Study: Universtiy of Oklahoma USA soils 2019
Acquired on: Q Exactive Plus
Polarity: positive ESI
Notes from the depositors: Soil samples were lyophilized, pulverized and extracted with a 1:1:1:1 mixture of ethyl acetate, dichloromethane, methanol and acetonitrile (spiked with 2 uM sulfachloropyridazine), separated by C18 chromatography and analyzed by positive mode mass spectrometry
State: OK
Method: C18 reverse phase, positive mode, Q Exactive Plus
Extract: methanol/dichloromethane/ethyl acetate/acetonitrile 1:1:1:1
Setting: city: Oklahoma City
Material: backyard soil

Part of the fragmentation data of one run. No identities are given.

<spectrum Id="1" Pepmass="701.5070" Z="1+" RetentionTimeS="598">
<mz_array>250.1400 319.1275 320.1820 347.1923 348.1773 375.1892 376.1746 431.2498 459.3209 460.3068 477.2611 539.0897 589.3828 701.5060</mz_array>
<intensity_array>3 2 2 3 2 12 2 3 10 2 3 2 3 100</intensity_array>
</spectrum>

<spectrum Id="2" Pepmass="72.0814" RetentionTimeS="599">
<mz_array>53.0394 54.0345 55.0186 55.0549 56.0500 57.0579 70.0657 72.0813</mz_array>
<intensity_array>1 1 3 29 2 11 1 100</intensity_array>
</spectrum>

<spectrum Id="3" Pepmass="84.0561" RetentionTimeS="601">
<mz_array>56.0501 57.0535 67.0296 67.0547 84.0562</mz_array>
<intensity_array>55 100 3 3 57</intensity_array>
</spectrum>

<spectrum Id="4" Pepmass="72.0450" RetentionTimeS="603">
<mz_array>53.0393 54.0344 55.0185 55.0549 56.0502 57.0580 70.0656 72.0449</mz_array>
<intensity_array>7 4 14 100 8 41 5 52</intensity_array>
</spectrum>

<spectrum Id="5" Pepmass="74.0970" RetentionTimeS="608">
<mz_array>56.0501 57.0342 57.0704 74.0969</mz_array>
<intensity_array>68 4 3 100</intensity_array>
</spectrum>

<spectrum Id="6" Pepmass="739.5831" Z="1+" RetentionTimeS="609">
<mz_array>71.0862 133.0641 174.1271 188.1427 189.1272 216.1377 217.1217 234.1485 244.1327 262.1429 290.1386 308.1483 326.1586 438.2844</mz_array>
<intensity_array>5 6 6 7 10 20 5 17 26 12 9 100 16 5</intensity_array>
</spectrum>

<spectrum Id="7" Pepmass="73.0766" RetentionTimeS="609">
<mz_array>56.0502 58.0612 73.0765</mz_array>
<intensity_array>58 3 100</intensity_array>
</spectrum>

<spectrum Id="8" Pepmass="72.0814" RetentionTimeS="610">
<mz_array>53.0393 54.0345 55.0185 55.0549 56.0502 57.0579 70.0656 72.0812</mz_array>
<intensity_array>1 1 3 27 2 10 1 100</intensity_array>
</spectrum>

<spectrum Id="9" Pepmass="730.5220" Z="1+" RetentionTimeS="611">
<mz_array>57.0708 58.0207 150.0357 202.7578 208.1328 222.1117 250.1434 293.1714 294.1330 321.2068 346.2618 635.8180 694.9238 730.5203</mz_array>
<intensity_array>6 4 4 5 52 6 38 51 23 5 4 4 4 100</intensity_array>
</spectrum>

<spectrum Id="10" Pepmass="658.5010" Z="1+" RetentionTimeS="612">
<mz_array>80.0391 101.0999 206.9654 227.0912 297.2067 307.9255 322.1264 416.2402 434.2516 477.3188 546.3757 658.5002</mz_array>
<intensity_array>1 1 1 2 4 1 5 2 14 2 12 100</intensity_array>
</spectrum>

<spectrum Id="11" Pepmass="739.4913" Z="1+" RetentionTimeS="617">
<mz_array>174.1276 188.1429 216.1378 218.1535 234.1475 244.1325 262.1428 290.1368 308.1486 326.1580 391.2798 463.3051 575.4272 739.4825</mz_array>
<intensity_array>8 7 7 7 16 19 19 7 100 14 30 28 88 43</intensity_array>
</spectrum>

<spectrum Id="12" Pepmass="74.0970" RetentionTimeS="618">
<mz_array>56.0501 57.0342 57.0705 74.0969</mz_array>
<intensity_array>62 4 2 100</intensity_array>
</spectrum>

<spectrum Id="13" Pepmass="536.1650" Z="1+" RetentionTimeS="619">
<mz_array>73.0473 91.0576 114.0734 149.0449 167.0552 223.0632 225.0423 266.9979 281.0493 283.0298 299.0607 322.0777 344.9755 415.0352</mz_array>
<intensity_array>24 39 13 22 38 6 8 14 12 20 100 7 17 14</intensity_array>
</spectrum>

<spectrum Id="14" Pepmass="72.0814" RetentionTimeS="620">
<mz_array>53.0393 54.0345 55.0185 55.0549 56.0502 57.0579 70.0655 72.0812</mz_array>
<intensity_array>1 1 4 27 2 11 1 100</intensity_array>
</spectrum>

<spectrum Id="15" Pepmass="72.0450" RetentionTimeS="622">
<mz_array>53.0393 54.0345 55.0185 55.0549 56.0502 57.0579 70.0657 72.0449</mz_array>
<intensity_array>4 3 15 100 8 46 5 44</intensity_array>
</spectrum>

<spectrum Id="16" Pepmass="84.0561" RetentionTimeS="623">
<mz_array>56.0501 57.0535 67.0297 67.0549 84.0562</mz_array>
<intensity_array>59 100 5 4 71</intensity_array>
</spectrum>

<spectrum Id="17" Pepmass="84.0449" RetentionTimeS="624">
<mz_array>56.0501 57.0535 67.0297 67.0548 84.0448</mz_array>
<intensity_array>57 100 5 5 77</intensity_array>
</spectrum>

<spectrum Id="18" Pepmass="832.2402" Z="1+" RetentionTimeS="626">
<mz_array>73.0473 91.0576 114.0734 149.0446 167.0550 221.0838 225.0422 239.0944 268.9773 283.0290 285.0086 299.0606 355.0688 359.0272</mz_array>
<intensity_array>48 100 34 20 35 17 28 38 14 14 29 68 87 17</intensity_array>
</spectrum>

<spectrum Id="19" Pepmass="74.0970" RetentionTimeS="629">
<mz_array>56.0501 57.0342 57.0705 74.0969</mz_array>
<intensity_array>53 4 2 100</intensity_array>
</spectrum>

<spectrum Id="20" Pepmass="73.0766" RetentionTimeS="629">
<mz_array>56.0501 73.0765</mz_array>
<intensity_array>62 100</intensity_array>
</spectrum>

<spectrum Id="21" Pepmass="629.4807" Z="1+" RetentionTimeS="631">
<mz_array>57.0706 174.0307 219.9667 226.0997 250.0623 276.8000 306.1242 362.1881 402.9692 418.2491 448.1003 474.3122 530.3732 586.4370</mz_array>
<intensity_array>34 6 6 6 60 7 54 37 7 86 6 100 81 98</intensity_array>
</spectrum>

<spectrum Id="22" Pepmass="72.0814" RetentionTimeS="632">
<mz_array>53.0393 54.0345 55.0185 55.0549 56.0501 57.0579 70.0656 72.0813</mz_array>
<intensity_array>1 1 5 26 2 9 1 100</intensity_array>
</spectrum>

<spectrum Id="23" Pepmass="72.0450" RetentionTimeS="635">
<mz_array>53.0392 54.0346 55.0185 55.0549 56.0501 57.0580 70.0657 72.0449</mz_array>
<intensity_array>4 4 18 100 8 40 5 42</intensity_array>
</spectrum>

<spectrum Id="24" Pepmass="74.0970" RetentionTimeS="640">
<mz_array>56.0501 57.0341 57.0705 74.0969</mz_array>
<intensity_array>39 3 2 100</intensity_array>
</spectrum>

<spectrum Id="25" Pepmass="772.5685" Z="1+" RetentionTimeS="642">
<mz_array>83.0107 136.0050 207.1349 223.0953 335.2184 350.0168 391.2808 407.2388 435.0780 519.3643 575.4285 625.9964 761.3919 772.5668</mz_array>
<intensity_array>4 4 6 4 62 4 44 5 4 16 5 5 4 100</intensity_array>
</spectrum>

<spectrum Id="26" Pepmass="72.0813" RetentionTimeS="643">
<mz_array>53.0393 54.0345 55.0185 55.0549 56.0501 57.0580 70.0655 72.0813</mz_array>
<intensity_array>1 1 4 26 2 10 1 100</intensity_array>
</spectrum>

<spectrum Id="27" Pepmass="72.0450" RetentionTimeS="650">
<mz_array>53.0393 54.0345 55.0186 55.0549 56.0502 57.0580 70.0657 72.0449</mz_array>
<intensity_array>4 3 20 100 6 43 4 46</intensity_array>
</spectrum>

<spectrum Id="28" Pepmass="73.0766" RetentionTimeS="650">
<mz_array>56.0502 58.0612 73.0765</mz_array>
<intensity_array>69 2 100</intensity_array>
</spectrum>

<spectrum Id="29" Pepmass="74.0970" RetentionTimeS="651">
<mz_array>56.0501 57.0342 57.0706 74.0969</mz_array>
<intensity_array>34 2 2 100</intensity_array>
</spectrum>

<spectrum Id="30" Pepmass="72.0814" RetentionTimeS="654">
<mz_array>53.0393 54.0345 55.0185 55.0549 56.0502 57.0580 70.0657 72.0813</mz_array>
<intensity_array>1 1 5 27 2 11 1 100</intensity_array>
</spectrum>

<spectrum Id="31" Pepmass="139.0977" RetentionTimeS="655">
<mz_array>55.0548 56.0502 57.0454 70.0657 72.0812 80.0501 81.0452 96.0811 97.0764 98.0478 98.0716 112.0872 122.0713 139.0976</mz_array>
<intensity_array>10 23 10 10 13 10 12 13 37 12 20 15 55 100</intensity_array>
</spectrum>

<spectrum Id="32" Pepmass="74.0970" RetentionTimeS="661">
<mz_array>56.0501 57.0342 57.0704 74.0969</mz_array>
<intensity_array>36 2 1 100</intensity_array>
</spectrum>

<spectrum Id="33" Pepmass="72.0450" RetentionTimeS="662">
<mz_array>53.0393 54.0345 55.0185 55.0549 56.0501 57.0579 70.0657 72.0449</mz_array>
<intensity_array>5 3 20 100 8 40 5 43</intensity_array>
</spectrum>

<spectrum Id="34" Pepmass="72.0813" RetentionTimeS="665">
<mz_array>53.0393 54.0345 55.0186 55.0549 56.0501 57.0580 70.0658 72.0813</mz_array>
<intensity_array>1 1 6 27 2 13 1 100</intensity_array>
</spectrum>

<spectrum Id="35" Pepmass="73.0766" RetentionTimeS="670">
<mz_array>56.0501 58.0613 73.0765</mz_array>
<intensity_array>74 3 100</intensity_array>
</spectrum>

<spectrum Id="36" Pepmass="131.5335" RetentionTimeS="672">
<mz_array>69.0704 72.0813 73.0849 86.0968 91.0296 105.0448</mz_array>
<intensity_array>4 4 2 100 4 4</intensity_array>
</spectrum>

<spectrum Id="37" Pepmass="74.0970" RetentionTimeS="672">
<mz_array>56.0501 57.0341 57.0535 57.0704 74.0969</mz_array>
<intensity_array>32 2 1 1 100</intensity_array>
</spectrum>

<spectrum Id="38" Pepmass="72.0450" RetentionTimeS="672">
<mz_array>53.0393 54.0346 55.0185 55.0549 56.0502 57.0579 70.0656 72.0449</mz_array>
<intensity_array>4 4 20 100 6 39 6 39</intensity_array>
</spectrum>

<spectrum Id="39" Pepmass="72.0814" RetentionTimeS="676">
<mz_array>53.0393 54.0345 55.0185 55.0549 56.0502 57.0580 70.0657 72.0813</mz_array>
<intensity_array>1 1 7 30 3 12 2 100</intensity_array>
</spectrum>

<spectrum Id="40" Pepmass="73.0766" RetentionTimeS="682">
<mz_array>56.0501 58.0612 73.0765</mz_array>
<intensity_array>69 3 100</intensity_array>
</spectrum>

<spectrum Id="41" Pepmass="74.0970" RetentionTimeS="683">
<mz_array>56.0501 57.0342 57.0705 74.0969</mz_array>
<intensity_array>30 2 1 100</intensity_array>
</spectrum>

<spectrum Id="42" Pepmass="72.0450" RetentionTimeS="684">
<mz_array>53.0394 54.0345 55.0185 55.0549 56.0501 57.0580 70.0656 72.0449</mz_array>
<intensity_array>4 3 19 100 9 37 5 37</intensity_array>
</spectrum>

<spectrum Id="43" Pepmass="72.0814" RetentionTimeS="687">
<mz_array>53.0393 54.0344 55.0185 55.0549 56.0501 57.0579 69.5578 70.0654 72.0812</mz_array>
<intensity_array>1 1 6 27 2 11 1 1 100</intensity_array>
</spectrum>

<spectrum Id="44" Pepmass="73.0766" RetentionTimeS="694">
<mz_array>56.0502 58.0612 73.0765</mz_array>
<intensity_array>74 2 100</intensity_array>
</spectrum>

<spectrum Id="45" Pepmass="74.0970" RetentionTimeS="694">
<mz_array>56.0502 57.0342 57.0704 74.0969</mz_array>
<intensity_array>30 2 1 100</intensity_array>
</spectrum>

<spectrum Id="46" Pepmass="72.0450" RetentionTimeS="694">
<mz_array>53.0393 54.0345 55.0185 55.0549 56.0501 57.0580 70.0656 72.0449</mz_array>
<intensity_array>4 2 24 100 7 39 4 33</intensity_array>
</spectrum>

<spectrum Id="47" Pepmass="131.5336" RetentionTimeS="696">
<mz_array>69.0705 72.0813 86.0968 91.0295 105.0452</mz_array>
<intensity_array>3 3 100 4 3</intensity_array>
</spectrum>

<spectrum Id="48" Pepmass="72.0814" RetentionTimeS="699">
<mz_array>53.0393 55.0186 55.0549 56.0502 57.0580 70.0658 72.0813</mz_array>
<intensity_array>1 6 27 2 12 1 100</intensity_array>
</spectrum>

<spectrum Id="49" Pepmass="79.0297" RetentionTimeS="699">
<mz_array>52.0189 66.0345 79.0295</mz_array>
<intensity_array>100 3 11</intensity_array>
</spectrum>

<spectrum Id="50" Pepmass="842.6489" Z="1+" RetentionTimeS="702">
<mz_array>133.8790 172.0309 187.0750 327.9421 359.0599 376.1391 376.8595 394.1479 488.2606 506.2726 600.3860 618.3944 730.5156 842.6437</mz_array>
<intensity_array>3 3 2 2 3 4 3 3 13 23 5 24 5 100</intensity_array>
</spectrum>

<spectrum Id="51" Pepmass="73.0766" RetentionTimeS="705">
<mz_array>56.0502 58.0613 73.0765</mz_array>
<intensity_array>83 4 100</intensity_array>
</spectrum>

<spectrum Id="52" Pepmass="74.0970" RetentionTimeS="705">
<mz_array>56.0502 57.0342 57.0707 74.0969</mz_array>
<intensity_array>27 1 1 100</intensity_array>
</spectrum>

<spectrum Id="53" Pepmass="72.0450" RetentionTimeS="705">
<mz_array>53.0392 54.0345 55.0185 55.0549 56.0502 57.0580 70.0657 72.0449</mz_array>
<intensity_array>4 2 23 100 8 37 4 35</intensity_array>
</spectrum>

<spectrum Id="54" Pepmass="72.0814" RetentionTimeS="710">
<mz_array>53.0393 54.0345 55.0185 55.0549 56.0501 57.0580 70.0657 72.0813</mz_array>
<intensity_array>1 1 8 29 2 12 1 100</intensity_array>
</spectrum>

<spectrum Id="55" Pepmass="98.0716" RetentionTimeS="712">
<mz_array>54.0345 55.0548 56.0502 57.0216 57.0454 57.0535 70.0656 71.0608 71.0689 81.0452 81.0703 83.0564 98.0715</mz_array>
<intensity_array>4 1 7 1 15 3 2 5 2 18 1 1 100</intensity_array>
</spectrum>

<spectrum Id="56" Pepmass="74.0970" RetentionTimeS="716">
<mz_array>56.0502 57.0342 57.0455 57.0705 74.0969</mz_array>
<intensity_array>27 2 1 1 100</intensity_array>
</spectrum>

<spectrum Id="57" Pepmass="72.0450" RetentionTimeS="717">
<mz_array>53.0393 55.0185 55.0549 56.0502 57.0580 70.0656 72.0449</mz_array>
<intensity_array>4 18 100 9 42 6 36</intensity_array>
</spectrum>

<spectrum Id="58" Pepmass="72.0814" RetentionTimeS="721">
<mz_array>53.0393 54.0345 55.0186 55.0549 56.0501 57.0580 70.0657 72.0813</mz_array>
<intensity_array>2 1 3 27 2 12 1 100</intensity_array>
</spectrum>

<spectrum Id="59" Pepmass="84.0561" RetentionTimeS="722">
<mz_array>56.0502 57.0535 67.0298 67.0549 84.0562</mz_array>
<intensity_array>33 58 1 1 100</intensity_array>
</spectrum>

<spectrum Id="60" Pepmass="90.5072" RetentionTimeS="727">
<mz_array>58.0295 70.0316 72.0813 83.9274</mz_array>
<intensity_array>6 35 100 5</intensity_array>
</spectrum>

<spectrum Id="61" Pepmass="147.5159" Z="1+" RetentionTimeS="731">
<mz_array>64.9278 84.9601 97.0080 105.0699 105.9540 107.0605 123.9643 124.0149 124.9680 142.0252</mz_array>
<intensity_array>56 7 2 3 13 2 100 33 8 3</intensity_array>
</spectrum>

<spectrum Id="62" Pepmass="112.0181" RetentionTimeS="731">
<mz_array>88.0046 89.0023 98.0075 100.0118 107.0127 112.0180</mz_array>
<intensity_array>7 100 62 2 2 5</intensity_array>
</spectrum>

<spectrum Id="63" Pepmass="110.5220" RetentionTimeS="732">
<mz_array>72.9376 77.9992 87.0044 88.0045 90.9481 96.0096 97.0098 99.0138</mz_array>
<intensity_array>7 14 100 17 3 11 7 4</intensity_array>
</spectrum>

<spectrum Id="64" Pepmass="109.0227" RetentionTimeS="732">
<mz_array>65.9930 70.9423 71.9408 74.9981 77.0015 86.0068 88.9529 95.0120 98.0138 109.0227</mz_array>
<intensity_array>2 5 3 4 13 100 2 15 13 6</intensity_array>
</spectrum>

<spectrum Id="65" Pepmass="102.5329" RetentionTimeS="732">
<mz_array>56.9655 70.0131 71.0728 79.0183 88.0236</mz_array>
<intensity_array>100 9 4 33 14</intensity_array>
</spectrum>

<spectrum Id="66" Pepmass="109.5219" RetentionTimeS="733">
<mz_array>72.9377 77.9992 86.0068 87.0044 96.0096</mz_array>
<intensity_array>4 13 3 100 11</intensity_array>
</spectrum>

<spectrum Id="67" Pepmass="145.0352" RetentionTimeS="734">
<mz_array>62.9297 78.9976 97.0079 103.9558 121.9662 122.0193 145.0350</mz_array>
<intensity_array>45 2 3 14 100 29 5</intensity_array>
</spectrum>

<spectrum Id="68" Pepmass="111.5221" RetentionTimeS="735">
<mz_array>56.9874 70.9429 88.0046 89.0024 97.0097 98.0074</mz_array>
<intensity_array>5 6 100 40 55 12</intensity_array>
</spectrum>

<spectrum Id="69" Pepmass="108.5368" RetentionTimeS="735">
<mz_array>70.9423 77.0016 86.0068 88.9526 95.0119</mz_array>
<intensity_array>4 12 100 2 11</intensity_array>
</spectrum>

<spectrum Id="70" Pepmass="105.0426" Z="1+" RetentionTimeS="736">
<mz_array>57.9786 60.9584 81.0147 84.0183 90.0200 95.0494 105.0448</mz_array>
<intensity_array>3 100 20 3 3 4 6</intensity_array>
</spectrum>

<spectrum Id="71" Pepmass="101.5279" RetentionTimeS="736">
<mz_array>56.9654 70.0131 79.0183 88.0235</mz_array>
<intensity_array>100 19 50 12</intensity_array>
</spectrum>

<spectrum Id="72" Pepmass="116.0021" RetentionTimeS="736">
<mz_array>56.9655 59.0609 60.0451 67.9355 70.0657 72.9376 74.0243 74.0604 74.9381 88.0762 90.9478 92.9483 92.9993</mz_array>
<intensity_array>43 3 3 30 100 10 3 2 37 3 3 20 7</intensity_array>
</spectrum>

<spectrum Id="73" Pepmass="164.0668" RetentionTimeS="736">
<mz_array>72.9376 82.0142 84.9600 90.9481 100.0246 113.9638 118.0350 123.0403 131.9742 140.0294 140.9724 141.0245 141.0508 154.9899</mz_array>
<intensity_array>25 21 4 10 100 50 27 29 16 4 5 8 8 11</intensity_array>
</spectrum>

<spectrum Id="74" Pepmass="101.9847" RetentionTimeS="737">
<mz_array>56.9655 70.0131 79.0184 88.0235</mz_array>
<intensity_array>100 13 45 23</intensity_array>
</spectrum>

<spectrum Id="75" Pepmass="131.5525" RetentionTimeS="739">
<mz_array>60.9871 78.9975 80.9930 86.0968 97.0079 99.0036 104.0088 120.0235 122.0193</mz_array>
<intensity_array>3 5 5 12 12 52 4 2 100</intensity_array>
</spectrum>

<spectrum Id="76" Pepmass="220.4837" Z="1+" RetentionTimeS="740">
<mz_array>56.9654 84.9601 90.9770 156.9742 172.9526 174.9847 179.9903 198.0008</mz_array>
<intensity_array>5 15 22 9 3 100 11 48</intensity_array>
</spectrum>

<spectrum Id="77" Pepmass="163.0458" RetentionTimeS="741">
<mz_array>80.9455 84.9601 116.9663 122.0192 138.0339 139.9820 140.0296 163.0455</mz_array>
<intensity_array>4 8 5 7 8 12 100 56</intensity_array>
</spectrum>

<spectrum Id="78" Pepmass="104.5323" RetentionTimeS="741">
<mz_array>58.0658 60.0813 60.9583 72.0095 81.0147 86.0969 90.0200 97.0079</mz_array>
<intensity_array>5 4 100 11 33 2 19 9</intensity_array>
</spectrum>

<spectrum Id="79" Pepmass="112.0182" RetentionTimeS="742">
<mz_array>56.9654 61.0401 68.0080 70.9423 77.0131 79.9970 86.0185 88.0046 89.0022 97.0092 98.0076</mz_array>
<intensity_array>11 3 11 9 21 4 3 3 100 3 61</intensity_array>
</spectrum>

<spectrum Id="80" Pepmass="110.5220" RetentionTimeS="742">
<mz_array>56.9655 60.0451 72.9376 77.9992 79.0183 87.0044 88.0046 88.0235 90.9480 96.0096 97.0098 99.0139</mz_array>
<intensity_array>6 3 6 13 3 100 29 5 4 13 13 4</intensity_array>
</spectrum>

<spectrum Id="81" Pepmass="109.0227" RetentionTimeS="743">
<mz_array>56.9655 65.9929 67.0548 70.9422 71.9406 74.9980 77.0015 84.0033 86.0067 88.9526 95.0120 95.0310 98.0137 109.0225</mz_array>
<intensity_array>6 3 5 5 4 6 11 3 100 3 13 3 12 7</intensity_array>
</spectrum>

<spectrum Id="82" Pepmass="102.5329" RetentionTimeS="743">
<mz_array>56.9655 70.0130 79.0183 88.0235</mz_array>
<intensity_array>100 15 42 23</intensity_array>
</spectrum>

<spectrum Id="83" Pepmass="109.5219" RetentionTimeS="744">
<mz_array>72.9376 77.9991 86.0067 87.0044 90.9480 96.0096</mz_array>
<intensity_array>4 11 4 100 2 12</intensity_array>
</spectrum>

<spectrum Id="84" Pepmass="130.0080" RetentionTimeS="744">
<mz_array>59.0610 60.9583 60.9871 74.0242 78.9975 84.0448 84.0810 88.9529 97.0079 102.0131 106.9632 120.0236 130.0077</mz_array>
<intensity_array>2 3 4 3 19 11 4 33 100 4 7 35 4</intensity_array>
</spectrum>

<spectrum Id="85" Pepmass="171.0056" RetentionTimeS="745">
<mz_array>60.9584 72.0449 78.9975 88.9529 89.0713 97.0079 106.9633 120.0237 124.9737 129.9791 130.0078 147.9896 148.0182</mz_array>
<intensity_array>3 4 4 100 4 13 17 6 6 7 8 6 8</intensity_array>
</spectrum>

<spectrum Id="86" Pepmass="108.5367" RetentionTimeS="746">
<mz_array>56.9654 67.0549 70.9423 77.0014 86.0068 95.0118</mz_array>
<intensity_array>6 8 4 11 100 11</intensity_array>
</spectrum>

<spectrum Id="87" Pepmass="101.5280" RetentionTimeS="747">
<mz_array>56.9654 70.0131 79.0183 88.0235</mz_array>
<intensity_array>100 19 53 13</intensity_array>
</spectrum>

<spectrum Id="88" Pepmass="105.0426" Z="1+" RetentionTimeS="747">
<mz_array>60.9583 61.0034 71.0725 76.0556 79.0548 81.0147 85.0857 105.0450</mz_array>
<intensity_array>100 8 14 6 11 29 6 12</intensity_array>
</spectrum>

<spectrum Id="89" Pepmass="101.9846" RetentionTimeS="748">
<mz_array>56.9655 70.0131 79.0183 88.0235</mz_array>
<intensity_array>100 11 49 24</intensity_array>
</spectrum>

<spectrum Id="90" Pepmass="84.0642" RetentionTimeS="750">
<mz_array>55.0550 56.0502 57.0706 60.9582 67.0549 69.0577</mz_array>
<intensity_array>3 100 2 3 4 3</intensity_array>
</spectrum>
